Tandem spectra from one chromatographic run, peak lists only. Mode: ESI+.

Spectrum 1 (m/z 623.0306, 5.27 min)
287.947[6]|289.944[5]|331.956[9]|351.959[8]|393.972[15]|413.977[14]|415.969[12]|455.989[15]|475.994[20]|477.988[33]|540.006[93]|541.010[9]|558.018[31]|623.030[100]

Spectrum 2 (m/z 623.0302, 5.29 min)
331.953[12]|351.960[7]|393.969[18]|413.977[12]|415.973[12]|455.987[17]|457.985[6]|475.991[19]|477.989[35]|478.991[5]|540.006[100]|541.008[13]|558.017[38]|623.031[92]

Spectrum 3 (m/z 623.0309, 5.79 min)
331.955[10]|351.957[9]|393.970[17]|413.977[10]|415.971[12]|455.985[19]|457.985[6]|475.992[19]|477.989[37]|478.993[6]|540.004[100]|541.013[11]|558.016[35]|623.031[95]

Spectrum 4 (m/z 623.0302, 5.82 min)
269.938[6]|331.956[11]|351.964[8]|393.970[14]|413.978[15]|415.972[13]|455.988[17]|457.983[7]|475.993[22]|477.990[36]|540.007[98]|541.006[11]|558.018[30]|623.034[100]

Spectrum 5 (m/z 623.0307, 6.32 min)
331.955[9]|351.958[10]|353.953[6]|393.973[17]|413.977[14]|415.971[12]|455.986[14]|457.983[7]|475.991[20]|477.992[33]|540.006[100]|541.007[11]|558.015[23]|623.031[92]

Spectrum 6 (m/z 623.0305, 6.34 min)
289.945[8]|331.955[14]|351.962[8]|393.972[28]|413.978[16]|415.974[18]|455.990[21]|457.983[8]|475.993[26]|477.991[45]|540.007[99]|541.009[14]|558.017[32]|623.032[100]

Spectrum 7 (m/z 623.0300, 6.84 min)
289.942[8]|331.953[10]|393.971[18]|395.968[7]|413.978[15]|415.970[11]|455.990[15]|457.991[6]|475.994[20]|477.988[38]|540.006[91]|541.012[15]|558.015[32]|623.031[100]

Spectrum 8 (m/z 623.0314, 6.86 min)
331.953[10]|333.953[5]|351.961[8]|393.970[17]|413.978[16]|415.973[16]|455.987[19]|457.980[7]|475.994[18]|477.989[43]|540.006[100]|541.011[11]|558.017[33]|623.031[90]

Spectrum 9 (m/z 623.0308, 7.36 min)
311.951[5]|331.956[10]|351.960[11]|393.974[25]|413.978[16]|415.971[18]|455.985[17]|475.996[24]|477.989[31]|478.984[5]|540.008[100]|541.008[14]|558.016[31]|623.031[88]

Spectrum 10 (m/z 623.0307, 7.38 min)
331.953[11]|351.968[5]|393.970[18]|413.981[13]|415.970[15]|455.989[24]|457.985[7]|475.992[26]|477.990[34]|478.992[7]|540.005[100]|541.007[10]|558.017[38]|623.030[99]

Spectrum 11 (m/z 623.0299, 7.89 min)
289.943[8]|331.955[9]|351.958[9]|393.970[20]|413.974[16]|415.974[10]|455.989[13]|457.982[7]|475.993[19]|477.990[42]|540.006[100]|541.005[8]|558.017[32]|623.031[83]

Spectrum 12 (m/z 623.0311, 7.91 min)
331.953[9]|351.963[11]|352.945[6]|393.971[17]|413.978[14]|415.973[21]|455.986[20]|457.980[7]|475.992[20]|477.990[33]|540.005[100]|541.006[16]|558.017[30]|623.032[98]

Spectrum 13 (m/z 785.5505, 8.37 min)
133.089[13]|165.062[5]|177.114[5]|283.263[100]|284.270[22]|327.288[7]

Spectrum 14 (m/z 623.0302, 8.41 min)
329.959[5]|333.944[6]|351.961[11]|393.971[17]|413.982[12]|415.972[21]|455.985[14]|457.988[7]|475.993[19]|477.993[37]|478.997[6]|540.004[87]|558.017[26]|623.031[100]

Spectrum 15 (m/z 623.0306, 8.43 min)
331.953[12]|351.962[11]|353.960[6]|393.969[20]|413.975[10]|415.968[11]|455.988[16]|457.982[6]|475.993[24]|477.991[43]|540.006[100]|541.013[11]|558.017[33]|623.033[96]

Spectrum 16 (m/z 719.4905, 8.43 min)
331.823[3]|719.496[100]

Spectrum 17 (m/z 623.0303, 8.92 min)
289.944[6]|331.952[10]|351.961[7]|393.972[19]|413.975[15]|415.973[16]|455.985[21]|475.992[23]|477.988[44]|540.005[100]|541.008[14]|558.018[31]|559.021[7]|623.031[99]

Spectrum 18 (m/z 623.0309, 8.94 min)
289.946[6]|331.954[7]|351.964[7]|393.972[17]|413.976[11]|415.972[10]|455.987[16]|457.985[7]|475.994[23]|477.991[40]|540.007[80]|541.009[11]|558.015[27]|623.033[100]

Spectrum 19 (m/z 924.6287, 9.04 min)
313.307[4]|921.997[6]|922.294[4]|922.993[6]|924.627[100]

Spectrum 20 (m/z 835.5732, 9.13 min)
312.295[1]|835.574[100]

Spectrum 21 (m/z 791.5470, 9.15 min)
791.549[100]

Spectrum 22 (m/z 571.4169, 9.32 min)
176.064[3]|571.419[100]

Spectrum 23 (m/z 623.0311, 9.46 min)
331.955[10]|351.960[9]|373.963[7]|393.973[15]|413.977[10]|415.977[14]|455.989[19]|457.986[6]|475.992[18]|477.992[35]|540.007[91]|541.011[13]|558.015[32]|623.033[100]

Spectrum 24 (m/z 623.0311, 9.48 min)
289.945[7]|331.958[8]|351.960[8]|393.971[23]|395.970[7]|413.977[10]|415.973[16]|455.989[18]|475.994[23]|477.989[36]|540.006[100]|541.013[10]|558.016[24]|623.033[87]

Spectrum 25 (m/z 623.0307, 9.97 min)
289.946[6]|331.956[8]|351.962[8]|393.972[21]|413.975[14]|415.973[15]|455.989[15]|457.983[6]|475.995[20]|477.989[38]|540.007[100]|541.009[11]|558.016[34]|623.033[96]

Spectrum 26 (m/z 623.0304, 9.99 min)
289.945[8]|331.955[11]|351.960[6]|393.970[25]|413.979[13]|415.974[16]|455.989[18]|457.985[7]|475.993[21]|477.990[38]|540.007[100]|541.006[10]|558.016[33]|623.032[100]

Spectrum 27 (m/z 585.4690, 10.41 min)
187.070[5]|221.109[6]|282.270[6]|475.999[5]|558.028[10]|559.021[6]|585.468[100]

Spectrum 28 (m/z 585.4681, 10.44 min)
147.056[5]|299.907[5]|391.983[5]|393.980[5]|421.165[5]|475.997[6]|558.027[23]|585.473[100]

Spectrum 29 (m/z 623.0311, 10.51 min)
331.954[8]|351.962[8]|353.956[7]|393.972[24]|413.977[15]|415.972[13]|455.987[19]|457.985[6]|475.993[21]|477.990[38]|540.006[97]|541.009[12]|558.016[30]|623.031[100]

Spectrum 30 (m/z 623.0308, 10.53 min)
289.943[7]|331.955[7]|351.959[7]|393.969[16]|395.969[6]|413.976[12]|415.971[13]|455.987[17]|475.994[23]|477.989[38]|540.006[93]|541.006[13]|558.015[34]|623.031[100]

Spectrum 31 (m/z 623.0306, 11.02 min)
289.941[6]|331.954[11]|351.964[5]|393.971[17]|413.977[12]|415.972[15]|455.991[15]|475.993[19]|477.990[39]|540.006[98]|541.012[14]|558.018[27]|559.018[5]|623.032[100]

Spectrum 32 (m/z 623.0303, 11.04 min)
289.944[6]|331.956[9]|351.959[6]|393.971[22]|413.975[14]|415.975[13]|455.987[20]|475.993[17]|477.989[30]|478.990[6]|540.006[91]|541.009[10]|558.018[30]|623.034[100]

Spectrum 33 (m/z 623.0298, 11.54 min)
267.948[9]|331.960[13]|351.959[10]|393.977[15]|413.973[19]|415.968[10]|455.982[28]|457.986[8]|475.991[25]|477.990[39]|540.006[81]|540.999[11]|558.018[26]|623.031[100]

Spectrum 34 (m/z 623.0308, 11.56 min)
168.004[12]|287.955[11]|331.951[22]|351.965[12]|353.958[15]|393.969[27]|415.970[13]|455.985[38]|457.970[15]|475.993[30]|477.986[31]|540.006[95]|558.016[62]|623.031[100]

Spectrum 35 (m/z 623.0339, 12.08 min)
269.931[26]|274.934[28]|331.946[20]|393.973[24]|415.970[26]|445.237[21]|454.974[22]|475.998[28]|540.006[67]|540.050[20]|558.016[24]|620.888[20]|621.452[22]|623.037[100]

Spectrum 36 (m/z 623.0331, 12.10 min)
90.979[31]|156.947[43]|184.989[30]|269.936[37]|287.001[29]|294.894[32]|393.971[50]|443.024[34]|457.979[34]|540.002[82]|554.999[29]|558.019[63]|623.024[100]

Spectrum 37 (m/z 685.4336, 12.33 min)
134.023[3]|158.966[5]|161.026[3]|176.073[3]|313.007[4]|549.238[3]|685.439[100]

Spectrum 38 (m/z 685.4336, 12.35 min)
140.070[3]|144.997[3]|158.965[5]|210.060[3]|340.960[2]|372.896[3]|396.072[2]|577.013[3]|615.927[3]|626.966[3]|685.436[100]

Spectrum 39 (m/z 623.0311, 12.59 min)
99.994[57]|210.051[29]|246.931[38]|455.989[44]|475.989[44]|476.017[38]|477.986[54]|540.011[100]

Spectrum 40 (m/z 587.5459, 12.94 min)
158.969[9]|176.060[10]|273.176[3]|340.895[3]|587.546[100]

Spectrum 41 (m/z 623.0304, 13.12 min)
176.031[15]|226.947[15]|227.958[13]|331.955[13]|393.975[25]|415.973[15]|455.994[16]|475.991[26]|477.986[41]|478.994[14]|540.006[100]|541.009[18]|558.025[18]|623.036[69]

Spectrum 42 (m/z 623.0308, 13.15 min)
226.955[15]|289.947[15]|290.928[11]|352.969[15]|393.965[35]|395.965[13]|413.976[20]|415.979[12]|455.987[24]|475.995[28]|477.994[57]|540.009[100]|558.023[26]|623.033[80]

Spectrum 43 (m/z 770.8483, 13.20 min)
90.976[4]|135.000[2]|158.965[9]|195.003[6]|226.951[100]|227.955[2]|228.953[4]|294.939[12]|301.217[2]|362.926[39]|430.916[16]|431.915[3]|432.932[2]|498.904[6]

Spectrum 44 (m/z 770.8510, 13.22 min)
90.976[5]|158.965[12]|195.006[3]|200.952[3]|226.953[100]|227.953[2]|228.956[3]|294.939[12]|362.925[25]|363.943[3]|430.915[17]|431.917[2]|498.908[6]|566.885[2]

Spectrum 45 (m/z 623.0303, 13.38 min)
291.937[6]|331.955[13]|351.960[10]|393.969[24]|413.974[15]|415.970[13]|455.987[19]|457.981[6]|475.991[32]|477.990[43]|540.007[100]|541.005[9]|558.015[34]|623.032[100]

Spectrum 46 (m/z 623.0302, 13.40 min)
289.944[8]|331.953[15]|351.957[9]|353.960[7]|393.971[17]|413.975[13]|415.972[11]|455.991[17]|475.995[17]|477.988[36]|540.006[100]|541.008[12]|558.018[26]|623.032[90]

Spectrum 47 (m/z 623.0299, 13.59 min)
289.942[5]|331.955[10]|351.960[7]|353.956[7]|393.970[22]|413.978[13]|415.973[13]|455.988[19]|475.994[19]|477.989[39]|540.006[92]|541.010[10]|558.016[30]|623.032[100]

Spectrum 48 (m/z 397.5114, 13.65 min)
115.960[46]|133.971[100]|147.953[11]|151.980[10]|206.969[17]|229.925[11]|247.937[10]|269.937[16]|289.943[19]|290.930[13]|311.939[11]|331.959[20]|353.958[14]|373.967[21]

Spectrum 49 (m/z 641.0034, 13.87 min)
540.362[33]|602.023[100]|622.036[40]|640.996[36]

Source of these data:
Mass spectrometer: maXis
Sample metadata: time: 1 h; setting: bioreactor; treatment: Tyrosocholic acid
Data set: Bile Acid Bioreactor Samples
